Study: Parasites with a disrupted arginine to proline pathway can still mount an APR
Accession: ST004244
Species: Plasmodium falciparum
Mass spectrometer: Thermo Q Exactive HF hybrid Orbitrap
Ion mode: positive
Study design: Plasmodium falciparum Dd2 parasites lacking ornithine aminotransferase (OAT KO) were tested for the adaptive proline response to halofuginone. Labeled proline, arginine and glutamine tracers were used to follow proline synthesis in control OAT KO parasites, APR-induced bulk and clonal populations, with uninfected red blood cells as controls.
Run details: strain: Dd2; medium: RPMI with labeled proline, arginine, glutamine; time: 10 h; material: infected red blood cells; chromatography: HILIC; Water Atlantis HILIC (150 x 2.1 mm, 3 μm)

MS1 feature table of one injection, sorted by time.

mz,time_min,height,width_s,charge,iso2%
123.079,0.43,3.1e6,1,-,-
124.087,0.44,3.2e6,1,-,-
198.185,0.44,2.8e6,1,1,-
100.075,0.44,2.6e6,1,1,-
212.074,0.44,2.3e6,1,1,10
196.169,0.44,1.8e6,1,1,-
85.039,0.44,1.7e6,1,1,6
77.038,0.44,1.2e6,1,-,-
161.082,0.44,1.2e6,1,1,-
179.092,0.44,6.5e5,1,1,-
107.060,0.44,5.5e5,1,1,-
94.052,0.44,5.4e5,1,-,-
149.082,0.44,3.9e5,1,-,-
135.079,0.44,3.8e5,1,-,-
82.052,0.45,1.6e6,1,1,16
141.000,0.47,2.2e6,1,1,7
194.154,0.47,1.1e6,3,1,-
171.149,0.47,9.3e5,2,-,-
101.071,0.47,4.2e5,1,-,-
141.000,0.48,3.0e6,1,1,5
231.116,0.48,2.3e6,2,1,4
77.038,0.48,1.2e6,2,1,-
171.185,0.48,1.1e6,1,-,-
215.089,0.48,6.7e5,2,-,-
210.058,0.48,4.5e5,1,-,-
118.065,0.49,1.4e6,3,1,-
163.133,0.49,4.6e5,11,-,-
75.100,0.49,2.3e6,2,-,-
195.087,0.49,1.0e6,5,-,-
100.075,0.50,3.2e6,3,-,-
128.143,0.50,2.8e6,2,-,-
146.154,0.50,5.5e5,2,-,-
145.170,0.51,1.7e6,2,-,-
195.088,0.51,8.9e5,2,-,-
186.221,0.52,3.1e6,8,-,-
146.154,0.52,6.5e5,1,-,-
173.201,0.53,1.3e6,1,-,-
128.143,0.53,2.9e6,2,-,-
100.075,0.54,2.7e6,2,-,-
145.170,0.54,1.8e6,2,-,-
75.100,0.56,2.4e6,3,-,-
118.123,0.56,1.9e6,2,-,-
324.076,0.56,4.1e5,26,-,-
100.112,0.56,2.9e6,8,-,-
173.201,0.56,1.4e6,2,1,-
169.170,0.56,1.2e6,7,1,-
146.154,0.56,7.9e5,6,-,-
118.123,0.57,1.9e6,2,-,-
116.107,0.57,3.9e5,6,-,-
100.075,0.57,2.7e6,1,-,-
202.236,0.59,1.1e6,1,-,-
158.027,0.59,1.1e6,3,-,-
118.065,0.60,4.7e5,3,-,-
103.131,0.60,3.2e6,1,-,-
172.189,0.60,3.7e5,12,-,-
100.112,0.61,1.9e6,2,-,-
145.170,0.61,1.6e6,2,-,-
130.159,0.61,5.1e5,2,-,-
202.236,0.61,9.9e5,11,1,-
171.185,0.62,3.0e6,4,-,-
100.075,0.62,2.7e6,4,-,-
118.123,0.63,1.5e6,4,-,-
130.159,0.63,4.1e5,2,-,-
173.201,0.63,1.1e6,8,-,-
103.131,0.64,3.0e6,2,-,-
141.000,0.64,3.9e5,5,-,-
158.027,0.65,1.1e6,6,-,-
102.129,0.65,7.4e5,1,-,-
146.154,0.65,6.4e5,4,-,-
100.075,0.67,2.7e6,2,-,-
195.087,0.69,1.0e6,2,-,-
100.075,0.70,2.5e6,2,-,-
158.027,0.70,1.0e6,3,-,-
146.154,0.71,5.7e5,7,-,-
125.090,0.72,4.2e5,4,-,-
103.131,0.73,2.7e6,4,-,-
145.170,0.73,1.5e6,4,-,-
195.087,0.73,1.2e6,3,-,-
100.112,0.76,1.6e6,5,-,-
195.087,0.76,1.1e6,2,-,-
169.170,0.77,6.1e5,7,-,-
100.112,0.77,1.5e6,1,-,-
75.100,0.78,1.8e6,1,-,-
103.131,0.79,2.7e6,4,-,-
186.221,0.81,1.3e6,4,-,-
195.087,0.81,1.2e6,3,-,-
194.154,0.81,3.4e5,9,-,-
100.075,0.81,2.7e6,3,-,-
158.027,0.81,1.1e6,3,-,-
216.085,0.81,7.1e5,45,-,-
118.065,0.81,4.6e5,2,-,-
141.000,0.81,4.0e5,3,-,-
146.154,0.82,5.4e5,1,-,-
128.143,0.83,1.9e6,10,-,-
195.087,0.83,1.3e6,3,-,-
118.065,0.85,4.0e5,3,-,-
145.170,0.85,1.2e6,2,-,-
100.075,0.87,2.6e6,3,-,-
118.123,0.87,1.1e6,1,-,-
173.201,0.87,6.2e5,19,-,-
195.087,0.88,1.3e6,3,-,-
145.170,0.88,1.1e6,1,-,-
100.075,0.88,2.6e6,2,-,-
118.123,0.88,1.1e6,3,-,-
153.077,0.91,3.6e5,27,-,-
118.065,0.91,4.1e5,3,-,-
145.170,0.92,9.6e5,2,-,-
100.112,0.92,1.2e6,6,-,-
125.090,0.92,6.4e5,5,-,-
158.027,0.93,8.1e5,2,-,-
195.087,0.94,1.3e6,2,-,-
100.075,0.94,2.5e6,3,-,-
118.123,0.94,9.2e5,1,-,-
153.077,0.94,4.0e5,1,-,-
186.221,0.95,1.1e6,6,-,-
169.170,0.95,4.6e5,8,-,-
118.065,0.97,4.2e5,2,-,-
141.000,0.97,3.5e5,2,-,-
75.100,0.97,1.1e6,5,-,-
118.123,0.97,8.8e5,6,-,-
145.170,0.97,8.3e5,2,-,-
100.075,0.98,2.6e6,3,-,-
128.143,0.98,1.6e6,5,-,-
158.027,0.98,1.0e6,5,-,-
100.075,1.00,2.5e6,2,-,-
141.000,1.01,3.8e5,6,-,-
195.087,1.02,1.5e6,3,-,-
145.170,1.02,8.2e5,2,-,-
153.077,1.02,4.3e5,7,-,-
146.154,1.02,4.0e5,23,-,-
118.065,1.03,3.8e5,1,-,-
128.143,1.03,1.4e6,2,-,-
100.075,1.05,2.6e6,3,-,-
118.065,1.05,4.3e5,6,-,-
169.170,1.06,3.7e5,2,-,-
153.077,1.07,4.2e5,2,-,-
118.123,1.07,7.5e5,4,-,-
128.143,1.08,1.3e6,4,-,-
158.027,1.09,7.9e5,2,-,-
100.075,1.10,2.6e6,2,-,-
153.077,1.10,4.2e5,1,-,-
197.173,1.10,3.6e5,3,-,-
100.075,1.11,2.6e6,1,-,-
145.170,1.12,6.5e5,3,-,-
169.170,1.12,3.8e5,3,-,-
158.027,1.12,9.1e5,3,-,-
195.087,1.13,1.6e6,6,-,-
324.076,1.13,4.4e5,5,-,-
100.075,1.13,2.9e6,5,1,-
250.987,1.13,2.2e6,4,1,-
272.969,1.13,6.7e5,5,-,-
269.034,1.13,6.6e5,6,-,-
341.102,1.13,5.5e5,6,1,-
153.077,1.13,4.8e5,4,-,-
75.100,1.14,8.1e5,4,-,-
128.143,1.15,1.4e6,7,-,-
197.173,1.16,3.7e5,7,-,-
103.131,1.16,1.2e6,4,-,-
158.027,1.17,9.7e5,2,-,-
158.027,1.19,9.1e5,3,-,-
153.077,1.19,4.8e5,2,-,-
169.170,1.20,3.4e5,2,-,-
100.075,1.20,2.6e6,2,-,-
355.062,1.21,1.7e6,9,1,6
75.100,1.21,6.8e5,2,-,-
357.277,1.21,3.8e5,10,-,-
195.087,1.21,1.8e6,2,-,-
103.131,1.22,9.9e5,2,-,-
250.987,1.23,1.5e6,2,-,-
195.087,1.23,1.7e6,1,-,-
118.065,1.23,4.4e5,5,-,-
128.143,1.25,1.2e6,7,-,-
75.100,1.25,5.0e5,1,-,-
158.027,1.27,8.8e5,5,-,-
118.065,1.27,4.4e5,3,-,-
195.087,1.28,1.9e6,3,-,-
186.221,1.28,1.1e6,2,-,-
103.131,1.28,9.5e5,1,-,-
364.341,1.28,8.1e5,6,1,-
118.123,1.28,4.3e5,3,-,-
445.329,1.28,3.4e5,9,1,-
100.075,1.29,2.8e6,2,-,-
197.173,1.29,3.6e5,2,-,-
197.173,1.30,3.9e5,5,-,-
489.356,1.30,7.2e5,6,-,-
141.000,1.30,3.7e5,3,-,-
100.075,1.31,2.7e6,2,-,-
195.087,1.31,1.7e6,2,-,-
186.221,1.31,9.7e5,2,-,-
103.131,1.32,9.3e5,1,-,-
118.123,1.32,3.4e5,2,-,-
250.987,1.33,1.3e6,2,-,-
103.131,1.33,8.8e5,3,-,-
118.065,1.33,4.3e5,4,-,-
250.987,1.34,1.4e6,1,-,-
100.075,1.34,2.7e6,1,-,-
186.221,1.34,1.1e6,7,-,-
100.112,1.34,6.0e5,4,-,-
153.077,1.34,5.6e5,6,-,-
197.173,1.35,3.9e5,2,-,-
158.027,1.35,8.3e5,3,-,-
141.000,1.37,3.4e5,1,-,-
197.173,1.37,3.5e5,1,-,-
100.075,1.38,2.9e6,5,-,-
125.090,1.39,1.3e6,4,-,-
250.987,1.39,1.2e6,5,-,-
153.077,1.39,6.2e5,3,-,-
408.367,1.39,5.6e5,7,1,4
118.065,1.39,4.2e5,2,-,-
103.131,1.40,7.3e5,2,-,-
265.003,1.40,2.6e6,3,1,-
158.027,1.41,9.3e5,3,-,-
141.000,1.41,3.8e5,3,-,-
195.087,1.42,2.0e6,7,1,-
100.112,1.43,4.8e5,11,-,-
186.221,1.44,1.0e6,1,-,-
103.131,1.44,5.8e5,1,-,-
197.173,1.44,4.3e5,7,1,-
186.221,1.46,1.0e6,3,-,-
103.131,1.46,5.2e5,1,-,-
118.065,1.46,4.4e5,9,-,-
196.169,1.46,3.2e6,55,-,-
195.088,1.46,2.1e6,2,-,-
250.987,1.46,1.3e6,2,-,-
158.027,1.46,9.0e5,2,-,-
153.077,1.46,6.9e5,5,-,-
158.027,1.49,8.2e5,1,-,-
128.143,1.50,6.8e5,2,-,-
171.185,1.50,7.9e5,3,-,-
158.027,1.51,8.8e5,2,-,-
250.987,1.52,1.4e6,3,-,-
197.173,1.52,4.4e5,3,-,-
186.221,1.53,1.1e6,5,-,-
171.185,1.53,7.1e5,2,-,-
153.077,1.53,6.9e5,4,-,-
100.075,1.54,3.0e6,4,1,-
195.088,1.54,2.2e6,5,-,-
197.173,1.55,4.0e5,4,1,-
158.027,1.55,9.1e5,3,-,-
216.085,1.55,5.7e5,6,-,-
128.143,1.56,5.5e5,4,-,-
171.185,1.58,5.3e5,2,-,-
103.131,1.58,3.4e5,1,-,-
186.221,1.58,8.9e5,2,-,-
118.065,1.60,3.8e5,3,-,-
201.232,1.62,1.1e6,2,-,-
186.221,1.62,9.1e5,2,-,-
171.185,1.62,4.4e5,9,-,-
195.087,1.63,1.4e6,2,-,-
74.096,1.65,1.7e6,2,-,-
201.232,1.66,9.9e5,11,-,-
195.088,1.67,1.3e6,11,-,-
532.439,1.67,8.7e5,4,1,4
686.570,1.67,5.1e5,5,-,-
758.219,1.67,4.2e5,4,-,-
515.412,1.67,4.1e5,4,1,-
684.201,1.67,9.0e5,4,1,32
612.180,1.67,3.6e5,4,-,-
640.587,1.69,4.0e5,4,1,-
636.555,1.69,1.8e6,5,1,-
638.571,1.69,1.4e6,4,1,-
634.539,1.69,1.3e6,5,1,-
339.288,1.69,1.3e6,6,1,3
660.555,1.69,1.1e6,5,1,-
612.555,1.69,6.7e5,4,1,7
610.539,1.69,5.8e5,4,1,-
663.452,1.69,8.3e5,5,1,14
658.539,1.69,7.4e5,5,1,-
313.273,1.69,6.4e5,13,1,-
662.572,1.69,5.2e5,5,-,-
632.523,1.69,4.6e5,5,1,-
684.554,1.69,3.6e5,4,1,57
610.182,1.70,1.2e6,5,1,-
536.165,1.70,9.3e5,4,1,28
447.346,1.70,8.5e5,5,-,-
149.023,1.71,2.0e6,2,-,-
125.091,1.72,1.2e6,1,-,-
74.096,1.72,1.4e6,8,-,-
198.185,1.73,3.2e6,3,-,-
682.361,1.73,2.6e6,4,1,8
371.315,1.73,8.0e5,4,1,-
72.702,1.73,4.3e5,5,-,-
409.182,1.73,8.3e5,4,1,19
436.341,1.73,5.9e5,5,-,-
393.205,1.73,4.1e5,4,1,11
249.184,1.73,3.4e5,5,1,-
196.169,1.74,2.6e6,3,-,-
363.252,1.76,6.8e5,4,1,-
377.228,1.76,4.1e5,4,1,10
196.169,1.76,2.6e6,2,-,-
528.425,1.76,1.3e6,7,1,-
383.330,1.76,1.2e6,3,1,-
171.138,1.76,1.2e6,5,1,-
530.441,1.76,5.5e5,6,-,-
448.362,1.76,4.1e5,5,1,-
403.304,1.76,4.0e5,5,1,-
526.410,1.77,5.3e5,6,1,-
149.023,1.77,2.9e6,1,1,-
172.115,1.78,1.9e6,7,1,5
502.409,1.78,1.0e6,6,1,6
425.304,1.78,4.7e5,5,1,-
313.143,1.78,8.4e5,5,1,-
251.046,1.78,6.5e5,4,1,-
621.309,1.78,4.3e5,5,1,-
337.143,1.78,3.5e5,4,-,-
279.158,1.79,5.3e5,7,1,-
163.075,1.80,1.9e6,5,1,-
343.153,1.81,7.2e5,4,1,-
321.166,1.81,6.2e5,4,1,-
116.053,1.81,6.0e5,8,-,-
713.654,1.81,4.1e5,4,1,-
683.607,1.82,6.1e5,3,1,-
478.315,1.82,4.7e5,4,1,-
76.179,1.82,4.1e5,3,-,-
512.300,1.82,1.4e6,4,1,6
546.285,1.82,9.2e5,4,1,6
325.236,1.82,7.1e5,4,1,-
307.226,1.82,6.0e5,5,1,-
297.242,1.82,4.2e5,8,-,-
330.263,1.82,3.7e5,7,1,-
269.247,1.83,3.8e5,4,1,-
447.382,1.83,8.1e5,4,1,-
313.237,1.83,5.6e5,5,1,-
157.122,1.83,4.3e5,4,-,-
707.604,1.84,5.4e5,2,1,-
149.060,1.84,4.4e5,5,-,-
229.143,1.84,4.3e5,8,-,-
657.592,1.84,2.4e6,4,1,11
223.988,1.84,1.1e6,5,-,-
270.279,1.84,9.3e5,4,-,-
730.680,1.84,7.5e5,4,1,15
295.226,1.84,4.4e5,6,1,-
438.226,1.84,4.4e5,4,1,-
638.571,1.85,6.1e5,3,1,-
448.305,1.85,5.8e5,4,1,-
636.555,1.85,4.6e5,4,-,-
612.555,1.85,5.6e5,3,1,-
250.987,1.86,1.8e6,5,-,-
421.316,1.86,1.1e6,3,1,-
729.649,1.87,5.7e5,4,1,11
255.159,1.87,3.5e5,6,-,-
393.285,1.87,3.2e6,5,1,3
149.096,1.87,1.8e6,8,-,-
376.258,1.87,1.3e6,5,1,-
157.049,1.87,1.0e6,4,1,-
522.237,1.87,6.7e5,4,1,-
119.086,1.87,6.2e5,2,-,-
277.128,1.88,3.1e6,4,1,-
77.956,1.88,1.1e6,2,-,-
203.091,1.88,1.1e6,5,-,-
294.154,1.88,4.1e5,5,-,-
449.148,1.88,1.2e6,4,1,-
77.957,1.90,1.0e6,3,-,-
119.086,1.90,8.6e5,3,-,-
78.067,1.90,7.5e5,3,-,-
723.599,1.90,7.5e5,3,1,-
699.602,1.90,6.7e5,6,1,-
329.149,1.90,6.3e5,3,-,-
284.294,1.90,6.3e5,3,1,-
78.068,1.90,4.6e5,3,-,-
650.633,1.90,4.5e5,3,-,-
295.202,1.90,3.9e5,4,1,-
267.171,1.90,3.0e6,1,1,-
746.675,1.90,2.0e6,4,-,-
77.956,1.90,1.5e6,3,-,-
98.984,1.90,1.1e6,4,-,-
175.402,1.90,4.3e5,3,-,-
327.007,1.90,3.5e5,4,-,-
211.109,1.91,7.0e5,3,1,-
646.612,1.92,3.1e6,3,1,-
630.617,1.92,2.0e6,3,1,10
628.601,1.92,1.1e6,2,1,-
747.679,1.92,8.9e5,4,-,-
622.612,1.92,7.6e5,3,1,10
650.644,1.92,3.9e5,3,1,19
156.138,1.92,8.3e5,3,1,-
174.149,1.92,6.8e5,3,-,-
620.596,1.92,5.8e5,3,1,-
139.075,1.92,3.6e5,5,-,-
195.138,1.92,3.6e5,6,-,-
77.957,1.92,6.3e5,1,-,-
178.086,1.92,5.0e5,3,-,-
210.112,1.92,4.5e5,3,-,-
213.148,1.92,3.5e5,4,-,-
182.154,1.94,3.7e5,3,-,-
119.086,1.95,3.0e6,1,-,-
135.080,1.95,1.8e6,7,-,-
566.550,1.95,6.5e5,3,1,-
120.089,1.95,5.6e5,1,-,-
568.565,1.96,1.1e6,3,1,8
269.128,1.96,7.4e5,8,1,-
133.064,1.96,4.9e5,2,-,-
493.217,1.96,4.1e5,2,1,-
196.169,1.96,2.6e6,6,-,-
520.508,1.96,1.9e6,3,1,-
119.084,1.96,6.8e5,1,-,-
375.154,1.96,4.8e5,3,1,-
536.503,1.96,3.8e5,2,1,-
107.085,1.97,2.4e6,2,-,-
91.054,1.97,1.6e6,1,1,-
